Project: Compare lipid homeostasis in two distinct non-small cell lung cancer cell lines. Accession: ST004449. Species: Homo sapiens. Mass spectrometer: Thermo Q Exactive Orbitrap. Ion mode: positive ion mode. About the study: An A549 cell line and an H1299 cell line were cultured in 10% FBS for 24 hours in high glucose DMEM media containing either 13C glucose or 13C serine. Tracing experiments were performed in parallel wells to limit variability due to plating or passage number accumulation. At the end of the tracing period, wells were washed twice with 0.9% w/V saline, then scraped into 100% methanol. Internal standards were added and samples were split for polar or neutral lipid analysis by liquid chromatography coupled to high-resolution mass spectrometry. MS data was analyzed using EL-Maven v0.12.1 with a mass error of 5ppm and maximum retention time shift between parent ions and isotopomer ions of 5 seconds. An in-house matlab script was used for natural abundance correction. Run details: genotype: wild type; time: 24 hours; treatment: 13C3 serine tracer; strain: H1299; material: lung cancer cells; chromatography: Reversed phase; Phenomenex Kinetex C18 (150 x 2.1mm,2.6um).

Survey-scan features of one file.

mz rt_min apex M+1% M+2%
1436.0658 12.76 2.4e5 117 -
998.2880 12.77 1.4e6 88 82
839.5510 12.77 8.4e5 - -
1462.0843 12.77 6.0e5 91 42
1450.0848 12.77 5.2e5 93 45
762.5426 12.77 3.0e5 61 -
873.5842 12.77 2.5e5 - -
828.6177 12.77 1.9e5 - -
1486.0846 12.78 1.4e6 82 36
814.5300 12.78 8.3e5 35 -
744.4944 12.78 8.0e5 54 -
1514.1032 12.78 5.6e5 69 -
764.5907 12.78 4.3e5 - -
1536.1008 12.78 3.2e5 129 56
833.5968 12.78 3.2e5 - -
1512.0990 12.78 2.9e5 120 -
1434.0497 12.78 2.9e5 - -
1560.1014 12.78 2.6e5 - -
948.3288 12.78 2.4e5 - -
876.6400 12.79 5.5e5 59 -
852.5504 12.79 4.3e5 - -
729.0206 12.79 3.1e5 - -
641.5903 12.79 2.1e5 - -
753.5234 12.79 1.9e5 - -
702.5067 12.80 6.3e5 - -
813.5247 12.80 4.2e5 - -
613.5547 12.80 3.1e5 - -
699.2458 12.80 2.5e5 - -
767.5541 12.81 6.1e5 - -
812.5216 12.81 4.7e5 - -
514.2853 12.81 2.6e5 - -
614.5584 12.81 2.1e5 - -
911.5617 12.81 8.0e5 61 -
637.5504 12.81 7.3e5 31 -
720.4951 12.81 6.2e5 59 -
640.5870 12.81 4.0e5 - -
1571.1105 12.81 1.8e5 - -
890.5839 12.82 1.2e6 - -
676.5270 12.82 8.5e5 52 -
853.5534 12.82 2.9e5 - -
1468.9251 12.82 2.4e5 71 -
523.4714 12.82 2.4e5 - -
1265.8454 12.83 9.0e5 74 58
664.4905 12.83 7.4e5 64 42
739.5457 12.83 4.7e5 - -
1730.1512 12.83 3.3e5 109 70
909.8668 12.83 2.2e5 - -
581.3085 12.83 1.8e5 - -
788.5220 12.84 8.5e5 52 -
961.5394 12.84 8.5e5 115 -
802.5585 12.84 2.7e5 - -
577.5184 12.85 1.6e6 47 -
641.3022 12.85 9.3e5 26 -
766.5946 12.85 6.4e5 51 -
903.5350 12.85 2.7e5 - -
881.8263 12.85 2.7e5 - -
744.2811 12.85 2.6e5 - -
661.6159 12.85 2.5e5 - -
1753.1383 12.85 2.3e5 - -
730.6856 12.85 1.9e5 - -
804.6109 12.85 1.9e5 - -
910.5479 12.85 1.8e5 - -
873.8621 12.86 1.4e6 - -
1052.7092 12.86 8.7e5 74 34
760.6278 12.86 7.5e5 58 -
601.5998 12.86 5.9e5 - -
885.9025 12.86 4.3e5 - -
1092.8866 12.86 3.4e5 77 -
726.5069 12.86 3.1e5 - -
855.7404 12.86 2.8e5 - -
895.8732 12.86 2.7e5 - -
632.6331 12.86 2.6e5 - -
963.5463 12.86 2.4e5 - -
891.8604 12.86 2.1e5 - -
676.4984 12.86 2.0e5 - -
894.8700 12.86 2.0e5 - -
683.6286 12.86 1.9e5 - -
879.8819 12.87 9.0e5 56 85
601.4856 12.87 4.4e5 35 -
531.4617 12.87 2.4e5 - -
697.4785 12.87 2.2e5 - -
1074.6899 12.87 2.1e5 - -
861.8220 12.87 1.8e6 88 -
869.8486 12.87 1.6e6 83 93
875.8691 12.87 1.4e6 76 86
696.4957 12.87 1.3e6 38 -
874.8656 12.87 1.3e6 - -
693.5256 12.87 1.2e6 33 -
737.6391 12.87 1.1e6 - -
764.5585 12.87 7.4e5 - -
1108.0693 12.87 6.7e5 55 -
864.2658 12.87 6.3e5 81 61
535.3661 12.87 4.1e5 - -
564.5230 12.87 3.8e5 - -
908.8638 12.87 3.6e5 - -
1004.9717 12.87 2.9e5 - -
905.9074 12.87 2.3e5 - -
893.8663 12.87 2.1e5 - -
911.9274 12.87 2.1e5 - -
678.5422 12.88 1.7e6 46 8
536.5031 12.88 1.5e6 43 -
866.8385 12.88 1.5e6 - -
859.8152 12.88 1.3e6 - -
736.5840 12.88 1.2e6 50 -
857.8081 12.88 8.7e5 - -
878.8787 12.88 8.0e5 - -
507.5261 12.88 7.2e5 45 -
714.5416 12.88 7.1e5 42 -
1658.1408 12.88 4.7e5 92 -
880.8233 12.88 4.5e5 - -
593.5495 12.88 3.6e5 - -
581.5029 12.88 3.2e5 57 -
889.9158 12.88 3.0e5 49 -
835.7575 12.88 2.9e5 - -
1655.1304 12.88 2.8e5 117 74
888.9120 12.88 2.6e5 - -
926.8160 12.88 2.3e5 - -
541.5350 12.88 2.3e5 - -
909.9213 12.88 2.2e5 - -
752.5571 12.88 2.1e5 - -
705.5256 12.88 2.0e5 - -
596.4877 12.88 1.9e5 - -
521.5285 12.89 2.9e5 - -
868.8454 12.90 1.2e6 - -
785.5774 12.90 9.5e5 - -
918.6139 12.90 5.5e5 - -
602.6041 12.90 2.4e5 - -
740.5567 12.91 1.2e6 61 22
860.8183 12.91 1.2e6 - -
828.5509 12.91 1.1e6 - -
716.5581 12.91 1.0e6 49 -
623.3857 12.91 6.8e5 30 -
1584.1245 12.91 6.0e5 78 -
872.7700 12.91 4.4e5 - -
704.5189 12.91 3.9e5 - -
886.9057 12.91 3.3e5 - -
887.9093 12.91 3.1e5 - -
937.5773 12.92 8.1e5 52 -
686.5553 12.92 7.6e5 40 -
822.5841 12.92 5.7e5 42 -
675.4956 12.92 4.1e5 - -
726.5885 12.92 3.5e5 - -
1538.1162 12.93 1.5e6 98 51
846.7537 12.93 3.0e5 - -
858.5910 12.94 1.3e6 - -
1514.1158 12.94 7.2e5 - -
1583.1204 12.94 6.2e5 - -
827.6161 12.94 3.4e5 - -
816.5529 12.94 1.5e6 - -
1438.0852 12.94 9.3e5 112 46
1522.1059 12.94 5.4e5 149 -
751.5266 12.94 4.0e5 82 -
727.7635 12.94 3.0e5 - -
919.6171 12.94 2.9e5 - -
737.3896 12.94 2.0e5 - -
794.5872 12.95 1.1e6 - -
1515.1194 12.95 1.1e6 - -
1525.1160 12.95 1.0e6 118 65
814.5442 12.95 6.9e5 - -
771.5131 12.95 6.1e5 - -
755.0372 12.95 5.7e5 - -
1547.0965 12.95 3.8e5 - -
768.5357 12.95 3.0e5 - -
1496.0685 12.95 2.4e5 121 -
709.6033 12.96 1.0e6 - -
777.5637 12.96 1.0e6 70 -
1486.0827 12.96 6.7e5 126 82
776.5211 12.96 3.5e5 - -
1628.9631 12.96 3.3e5 118 101
805.9790 12.96 2.6e5 - -
1423.0557 12.97 4.4e5 - -
742.5269 12.97 4.4e5 - -
667.5100 12.97 2.4e5 - -
770.5096 12.98 1.3e6 - -
670.9417 12.98 5.7e5 - -
836.5390 12.98 4.9e5 - -
1437.1360 12.98 4.4e5 122 78
1120.8104 12.98 3.0e5 - -
744.0414 12.98 2.5e5 - -
814.9839 12.99 9.7e5 104 -
1337.8669 12.99 4.6e5 68 71
660.4300 12.99 4.2e5 - -
606.5249 12.99 1.9e5 - -
704.5942 13.00 1.3e6 - -
920.6220 13.00 4.1e5 57 -
724.5718 13.00 2.8e5 - -
712.9484 13.00 2.6e5 - -
1004.9714 13.00 2.2e5 - -
752.5216 13.01 1.5e6 61 -
720.9502 13.01 8.1e5 87 -
669.4366 13.01 8.1e5 75 -
712.4885 13.01 7.9e5 40 -
549.4870 13.01 6.8e5 45 -
663.5666 13.01 6.8e5 54 -
702.5420 13.01 6.7e5 46 -
825.9751 13.01 3.7e5 109 -
1452.0999 13.01 3.6e5 98 -
859.5931 13.01 3.5e5 - -
1503.1194 13.01 3.2e5 - -
886.9068 13.01 2.7e5 - -
830.5221 13.01 2.5e5 - -
1425.0627 13.01 2.4e5 - -
643.5655 13.01 1.6e6 49 10
702.5880 13.01 8.6e5 64 -
670.4398 13.01 7.0e5 - -
903.5951 13.01 5.2e5 58 -
944.6295 13.01 4.5e5 59 -
727.5732 13.01 4.0e5 74 -
746.5109 13.01 3.9e5 - -
731.5408 13.01 2.2e5 - -
908.6215 13.02 1.2e6 52 19
658.5250 13.02 9.1e5 42 -
804.5740 13.02 7.4e5 - -
913.5770 13.02 5.1e5 - -
839.5633 13.02 3.0e5 - -
1440.8944 13.02 2.7e5 89 -
887.9092 13.02 2.6e5 - -
701.5114 13.02 1.9e5 - -
704.5586 13.03 1.1e6 - -
762.6000 13.03 3.8e5 - -
835.7573 13.03 2.5e5 - -
661.6159 13.03 2.4e5 - -
1488.8915 13.04 2.9e5 103 -
881.8266 13.04 2.4e5 - -
819.2878 13.04 2.2e5 - -
837.7141 13.04 2.2e5 - -
816.5738 13.05 1.7e6 - -
1466.9093 13.05 1.0e6 84 79
1175.8141 13.05 8.1e5 85 -
744.9477 13.05 4.4e5 - -
878.5663 13.05 3.0e5 - -
914.5808 13.05 2.9e5 - -
513.5369 13.05 2.9e5 - -
846.5939 13.05 2.7e5 - -
1093.8895 13.05 2.2e5 - -
724.9536 13.06 1.2e6 84 -
766.5735 13.06 1.0e6 - -
941.6108 13.06 8.2e5 66 -
946.7188 13.06 4.8e5 65 58
673.5491 13.06 3.8e5 48 -
881.5877 13.06 3.4e5 - -
1245.8196 13.06 3.4e5 - -
963.5924 13.06 2.7e5 - -
1178.8234 13.06 2.7e5 - -
746.4535 13.06 2.2e5 - -
788.5426 13.06 2.2e5 - -
697.4778 13.06 2.1e5 - -
763.6033 13.06 1.9e5 - -
958.6379 13.07 7.2e5 56 -
506.4926 13.07 6.8e5 35 -
1237.8143 13.07 4.5e5 72 69
705.5607 13.07 4.4e5 - -
524.5031 13.07 3.5e5 49 -
1157.8027 13.07 3.0e5 75 -
768.0430 13.07 2.9e5 - -
696.5774 13.07 2.8e5 - -
714.5875 13.08 6.8e5 49 44
726.4581 13.08 5.1e5 - -
745.4499 13.08 2.8e5 - -
855.5690 13.08 2.3e5 - -
1470.9244 13.08 2.0e5 - -
514.2852 13.08 2.0e5 - -
1492.1227 13.08 1.8e6 36 -
797.5267 13.08 5.3e5 - -
1247.8261 13.08 3.9e5 - -
816.6224 13.08 3.7e5 - -
844.5245 13.08 2.9e5 - -
648.6279 13.08 2.7e5 - -
550.2171 13.08 2.4e5 - -
1539.1189 13.09 1.2e6 - -
810.6817 13.09 5.6e5 - -
776.5580 13.09 3.7e5 - -
1612.1319 13.09 3.6e5 122 -
812.6883 13.09 3.4e5 - -
643.4093 13.09 3.3e5 - -
654.5755 13.09 2.8e5 - -
792.6690 13.09 2.7e5 - -
1551.1281 13.09 2.7e5 131 -
1246.8236 13.09 2.6e5 - -
697.5811 13.09 2.6e5 - -
631.6206 13.09 2.1e5 - -
1263.8301 13.10 1.4e6 103 106
1475.0867 13.10 5.6e5 - -
954.7243 13.10 5.2e5 77 61
862.5537 13.10 3.4e5 70 -
630.6184 13.10 3.1e5 - -
796.5235 13.11 9.7e5 - -
818.5798 13.11 7.1e5 - -
872.6439 13.11 4.7e5 - -
777.5429 13.11 3.6e5 - -
649.6314 13.11 2.4e5 - -
1287.8182 13.11 2.3e5 - -
610.1832 13.11 1.9e5 - -
644.4117 13.12 3.5e5 - -
827.6146 13.12 2.9e5 - -
575.5031 13.13 1.1e6 46 -
741.5616 13.13 2.5e5 - -
691.6206 13.13 2.5e5 - -
868.5937 13.13 2.4e5 - -
738.5039 13.14 1.5e6 64 -
619.5651 13.14 1.1e6 37 -
1474.0835 13.14 6.5e5 - -
831.5877 13.14 5.4e5 - -
787.5067 13.14 4.2e5 - -
623.5024 13.15 2.9e5 - -
1546.0787 13.15 2.1e5 - -
1527.1155 13.15 1.8e5 - -
1478.1168 13.15 9.2e5 92 45
1502.1146 13.15 4.8e5 109 -
1476.0912 13.15 4.3e5 - -
693.5261 13.15 3.4e5 - -
523.4717 13.15 3.2e5 - -
1514.1156 13.16 7.8e5 - -
1588.1307 13.16 7.7e5 104 -
734.5110 13.16 7.3e5 40 -
786.5025 13.16 6.6e5 - -
1523.0859 13.16 5.5e5 105 -
868.5977 13.16 5.2e5 - -
712.5240 13.16 4.3e5 - -
1562.1129 13.16 3.9e5 - -
1529.1334 13.16 2.4e5 - -
821.5277 13.17 3.8e5 - -
753.5622 13.17 3.1e5 - -
535.3658 13.17 2.0e5 - -
509.5035 13.18 6.6e5 - -
1480.0749 13.19 2.5e5 - -
728.5591 13.19 2.5e5 - -
677.5819 13.20 1.6e6 37 -
752.5599 13.20 9.5e5 - -
866.5899 13.20 9.1e5 - -
599.5031 13.20 9.0e5 49 -
744.4936 13.20 7.2e5 54 -
660.6135 13.20 6.6e5 - -
820.5244 13.20 5.9e5 - -
1498.0833 13.20 5.7e5 106 -
1522.0816 13.20 5.1e5 - -
1563.1148 13.20 2.2e5 - -
762.5035 13.21 1.5e6 56 -
1072.3074 13.21 1.1e6 - -
1074.3067 13.21 9.1e5 62 42
1449.1089 13.21 4.5e5 - -
1473.1085 13.21 3.2e5 - -
789.5438 13.21 2.0e5 - -
531.4622 13.21 1.9e5 - -
1520.0648 13.21 1.9e5 - -
599.4789 13.21 1.9e5 - -
873.7726 13.21 1.9e5 - -
710.5119 13.22 1.5e6 43 -
742.5729 13.22 6.5e5 - -
1614.1472 13.22 9.9e5 82 -
648.4959 13.22 2.7e5 - -
772.5283 13.22 2.3e5 - -
893.8666 13.22 2.3e5 - -
855.7408 13.22 1.8e5 - -
858.8123 13.23 8.9e5 - -
1073.3079 13.23 8.6e5 - -
804.5738 13.23 6.1e5 - -
720.5364 13.23 5.8e5 - -
1450.1172 13.23 5.1e5 71 -
1664.1628 13.23 3.3e5 100 -
896.6197 13.23 2.5e5 - -
895.8735 13.23 2.3e5 - -
1572.1002 13.23 2.2e5 - -
1474.1215 13.23 1.9e5 - -
714.5404 13.24 1.0e6 45 -
788.5566 13.24 3.8e5 - -
918.6142 13.24 2.6e5 - -
972.7712 13.24 2.6e5 - -
881.8269 13.24 2.6e5 - -
870.5415 13.24 2.5e5 - -
730.5382 13.24 2.1e5 - -
659.5886 13.24 1.9e5 - -
790.5743 13.25 1.7e6 42 -
882.6008 13.25 1.6e6 66 -
1548.0988 13.25 3.7e5 87 -
1524.1375 13.25 3.6e5 78 -
754.5739 13.26 9.7e5 53 -
867.5940 13.26 9.4e5 - -
1578.1454 13.26 4.9e5 113 -
1528.1289 13.26 4.2e5 81 -
986.9103 13.26 2.8e5 - -
629.5498 13.26 2.0e5 - -
695.5682 13.27 7.5e5 - -
917.6104 13.27 3.7e5 - -
1666.1711 13.27 3.2e5 - -
649.4992 13.27 2.6e5 - -
657.5810 13.28 1.4e6 38 -
812.5194 13.28 1.3e6 58 -
1504.1318 13.28 1.0e6 105 51
1640.1614 13.28 7.0e5 100 58
645.5813 13.28 5.2e5 55 -
649.5183 13.28 5.2e5 - -
1509.1617 13.28 3.3e5 - -
884.6064 13.28 3.0e5 - -
1598.1145 13.28 2.9e5 - -
1537.0997 13.28 2.4e5 - -
846.5402 13.28 6.5e5 50 -
549.4872 13.28 6.2e5 - -
523.6003 13.28 3.6e5 - -
728.4595 13.28 3.4e5 - -
